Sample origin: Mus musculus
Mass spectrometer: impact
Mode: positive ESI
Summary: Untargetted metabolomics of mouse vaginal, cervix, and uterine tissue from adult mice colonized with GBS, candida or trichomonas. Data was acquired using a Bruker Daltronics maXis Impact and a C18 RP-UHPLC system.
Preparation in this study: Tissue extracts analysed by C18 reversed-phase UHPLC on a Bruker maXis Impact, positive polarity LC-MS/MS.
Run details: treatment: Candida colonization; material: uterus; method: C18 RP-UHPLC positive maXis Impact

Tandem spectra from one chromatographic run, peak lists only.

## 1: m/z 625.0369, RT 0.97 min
strong (>30%): 622.0293
medium (5-30%): 540.0067 623.0322
weak (<5%): 393.9704 475.9932 477.9894 558.0162

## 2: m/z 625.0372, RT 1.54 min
strong (>30%): 622.0293
medium (5-30%): 540.0063 623.0321
weak (<5%): 475.9943 477.9882 558.0164

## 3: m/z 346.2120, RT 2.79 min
strong (>30%): 344.1943
medium (5-30%): 124.0766 176.1064
weak (<5%): 148.1115 150.0921 152.1064

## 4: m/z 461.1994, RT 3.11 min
strong (>30%): 461.1996
medium (5-30%): 459.1820
weak (<5%): 89.0597 129.1004 133.0839 139.1113 183.1130 285.1338 459.1170

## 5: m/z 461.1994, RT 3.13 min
strong (>30%): 459.1857 461.2005
medium (5-30%): 139.1136
weak (<5%): 84.0805 110.0724 120.0784 129.1046 136.0739 162.0210 177.0330 214.1267 233.0624

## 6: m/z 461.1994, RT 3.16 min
strong (>30%): 461.2005
medium (5-30%): 459.1847
weak (<5%): 120.0781 139.1126 162.0225

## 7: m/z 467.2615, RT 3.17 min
strong (>30%): 382.2130 467.2635
medium (5-30%): 120.0809 139.1131 162.0226 179.0486
weak (<5%): 110.0703 177.0294 299.1407

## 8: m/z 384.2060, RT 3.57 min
strong (>30%): 384.2031
medium (5-30%): 123.1189 202.1112 233.0670 251.0829 331.2184 359.6847 381.6980 382.2057

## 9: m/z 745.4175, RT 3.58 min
strong (>30%): 745.4203
weak (<5%): 86.0961 120.0796 129.1027 227.1031 543.2675 622.0323 705.9791

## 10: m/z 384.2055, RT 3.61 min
strong (>30%): 205.1321
medium (5-30%): 156.1406 178.1217 183.1500 331.2156 384.2095
weak (<5%): 72.0810 133.0866 206.1367 313.2067

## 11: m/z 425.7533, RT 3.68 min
strong (>30%): 89.0615 133.0854 196.0863 202.1058 233.0676 331.2145 403.2137

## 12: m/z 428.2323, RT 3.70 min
strong (>30%): 428.2310
medium (5-30%): 89.0608 133.0874 177.1126 202.1079 216.1246 251.0822 277.0993 403.2123 425.2185 425.7263

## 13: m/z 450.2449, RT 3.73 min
strong (>30%): 450.2450
medium (5-30%): 133.0879 155.0718 251.0762 447.2343 447.7342
weak (<5%): 89.0601 177.1107 207.0519 262.1284 425.2194

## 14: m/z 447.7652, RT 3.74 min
strong (>30%): 89.0590 133.0851 163.0345 177.1107 425.2225

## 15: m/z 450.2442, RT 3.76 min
strong (>30%): 450.2472
medium (5-30%): 133.0860 155.0690 447.2410 447.7402

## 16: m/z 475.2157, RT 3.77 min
strong (>30%): 472.2585 472.7593 475.2161
medium (5-30%): 102.0902 123.1174 403.1915 473.2634
weak (<5%): 285.1832 404.2038

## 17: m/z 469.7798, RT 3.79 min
strong (>30%): 89.0595 123.1168 133.0875 177.1142 202.1127

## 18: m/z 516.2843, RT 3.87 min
strong (>30%): 516.2842
medium (5-30%): 133.0853 333.0611 513.2753 513.7867
weak (<5%): 89.0604 385.0494

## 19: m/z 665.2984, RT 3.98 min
strong (>30%): 665.2985
medium (5-30%): 129.1022 622.0269
weak (<5%): 86.0996 156.0760 187.1142 475.2168 623.0275 663.2845

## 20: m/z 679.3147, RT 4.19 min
strong (>30%): 679.3154
weak (<5%): 84.0805 110.0693 120.0816 129.1047 213.0859 229.1129 677.2939

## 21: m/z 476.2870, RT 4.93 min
strong (>30%): 476.2890
medium (5-30%): 250.1770
weak (<5%): 474.2787

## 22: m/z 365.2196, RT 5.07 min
strong (>30%): 365.2193
medium (5-30%): 363.2039
weak (<5%): 145.1016 195.1157 282.1869

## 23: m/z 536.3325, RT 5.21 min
strong (>30%): 184.0741 518.3246
medium (5-30%): 104.1085 185.0778 519.3297
weak (<5%): 86.0989 124.9984 186.0774 500.3096 520.3338

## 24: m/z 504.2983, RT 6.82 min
strong (>30%): 283.2640
medium (5-30%): 102.0923 104.1071 184.0729 284.2677 341.3069 380.3137 504.2980
weak (<5%): 120.9669 461.2634

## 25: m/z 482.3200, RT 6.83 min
strong (>30%): 283.2639 341.3059
medium (5-30%): 284.2672 342.3089
weak (<5%): 244.0855 285.2747 310.3113 339.2901 482.3157

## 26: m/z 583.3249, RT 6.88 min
strong (>30%): 155.0115 184.0732 283.2655 341.3065 504.2959
medium (5-30%): 81.0716 98.9851 133.1005 241.9716 267.2693 279.0743 341.2632 342.3105 380.3094 421.2748 477.2232 495.2469 499.2107 558.0141 581.3696

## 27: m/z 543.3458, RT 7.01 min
strong (>30%): 104.1071 487.2808
medium (5-30%): 86.0973 146.9826 341.3061 488.2837
weak (<5%): 184.0746 342.3114 506.3621 543.3451

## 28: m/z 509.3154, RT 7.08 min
strong (>30%): 509.3149
medium (5-30%): 184.0750 309.2787 336.3265 367.3216 507.2964
weak (<5%): 86.0992 155.0114 293.2828 310.2810 341.2989 368.3260 463.2717

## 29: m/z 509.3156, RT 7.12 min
strong (>30%): 509.3151
medium (5-30%): 184.0733 449.2389 507.3010
weak (<5%): 72.0816 89.0606 104.1050 140.0692 167.9800 309.2797 341.3154 367.3214 451.2533

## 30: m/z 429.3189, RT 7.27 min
strong (>30%): 429.3184
medium (5-30%): 184.0743
weak (<5%): 85.0305 264.2699

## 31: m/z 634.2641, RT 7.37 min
strong (>30%): 311.2949 510.2854 634.2692
medium (5-30%): 184.0731 204.0316 312.2997 368.3537 369.3556 511.2846
weak (<5%): 142.9392 197.0866 244.0269 313.3000 364.2641 453.3582 477.3605 512.2869 534.3205

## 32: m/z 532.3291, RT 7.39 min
strong (>30%): 311.2957 532.3271
medium (5-30%): 102.0912 142.0834 312.2979 408.3443
weak (<5%): 125.0026 184.0724 313.3059 341.3007 409.3541 461.2634

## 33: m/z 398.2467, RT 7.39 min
strong (>30%): 398.2469
medium (5-30%): 184.0732 331.2127 337.2083 396.2282

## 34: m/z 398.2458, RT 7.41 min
strong (>30%): 398.2456
medium (5-30%): 396.2355
weak (<5%): 133.9682 184.0740 313.2105 331.2188 337.2109 339.2230 357.2308

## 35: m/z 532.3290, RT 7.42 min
strong (>30%): 311.2960 532.3272
medium (5-30%): 102.0915 312.3009 408.3495

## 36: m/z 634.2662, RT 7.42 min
strong (>30%): 184.0747 311.2960 510.2830 634.2676
medium (5-30%): 142.9401 204.0307 226.9560 312.3003 313.3045 341.3014 368.3535 477.3620 511.2839 512.2850
weak (<5%): 145.1022 185.0779 364.2718 369.3529 493.3648

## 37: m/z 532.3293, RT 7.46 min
strong (>30%): 311.2953 532.3292
medium (5-30%): 102.0919 312.2991 408.3473
weak (<5%): 142.0849 313.3028

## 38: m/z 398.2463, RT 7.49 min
strong (>30%): 398.2463
weak (<5%): 184.0738 312.2989 331.2147 337.2027 339.2154 357.2338 396.2368

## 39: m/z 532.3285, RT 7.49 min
strong (>30%): 311.2957 532.3282
medium (5-30%): 102.0913 312.2988
weak (<5%): 313.3036 408.3460 409.3535

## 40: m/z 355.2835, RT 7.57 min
strong (>30%): 355.2827
medium (5-30%): 184.0720 303.1839 317.1796 335.1898
weak (<5%): 124.9982 264.2731 336.1913

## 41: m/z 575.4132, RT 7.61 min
strong (>30%): 575.4156
medium (5-30%): 184.0737 212.0579 230.0698 292.0210 311.2964
weak (<5%): 90.9782 95.0852 515.3041

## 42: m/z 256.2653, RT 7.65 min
strong (>30%): 256.2643
medium (5-30%): 102.0913 116.1063
weak (<5%): 88.0749 130.1247

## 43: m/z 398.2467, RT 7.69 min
strong (>30%): 398.2464
medium (5-30%): 184.0721 311.2941 337.2036 339.2237
weak (<5%): 115.9606 303.1891

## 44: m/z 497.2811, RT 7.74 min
strong (>30%): 497.2805
medium (5-30%): 184.0747 264.2702 362.2629 371.2690 371.7704 441.2164 442.2218
weak (<5%): 104.1067 311.2964 313.2806 380.2639 380.7807 494.5634

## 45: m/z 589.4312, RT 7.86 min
strong (>30%): 589.4290
medium (5-30%): 184.0758 311.2964 519.2598
weak (<5%): 312.3027 506.3594 520.2660 587.3521

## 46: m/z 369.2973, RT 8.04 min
strong (>30%): 369.2994
medium (5-30%): 311.2908 312.3007

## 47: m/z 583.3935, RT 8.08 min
strong (>30%): 583.3964
medium (5-30%): 519.2677
weak (<5%): 184.0742 581.3536

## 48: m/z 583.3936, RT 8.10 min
strong (>30%): 583.3934
medium (5-30%): 184.0733

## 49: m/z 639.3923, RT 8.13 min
strong (>30%): 283.2635 639.3918
medium (5-30%): 255.2317 284.2671 311.2951 637.3738
weak (<5%): 184.0743 312.2971

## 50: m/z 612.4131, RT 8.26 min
strong (>30%): 612.4134
weak (<5%): 255.2354 283.2645 389.2557 505.3282 553.3596 609.3450 609.3951

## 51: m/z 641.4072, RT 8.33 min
strong (>30%): 641.4078
medium (5-30%): 283.2631 311.2935 639.3928
weak (<5%): 134.0617 184.0734 255.2313 256.2293 284.2686 301.2107 312.2991 354.3363 556.3523 638.3815 638.4725 639.2371
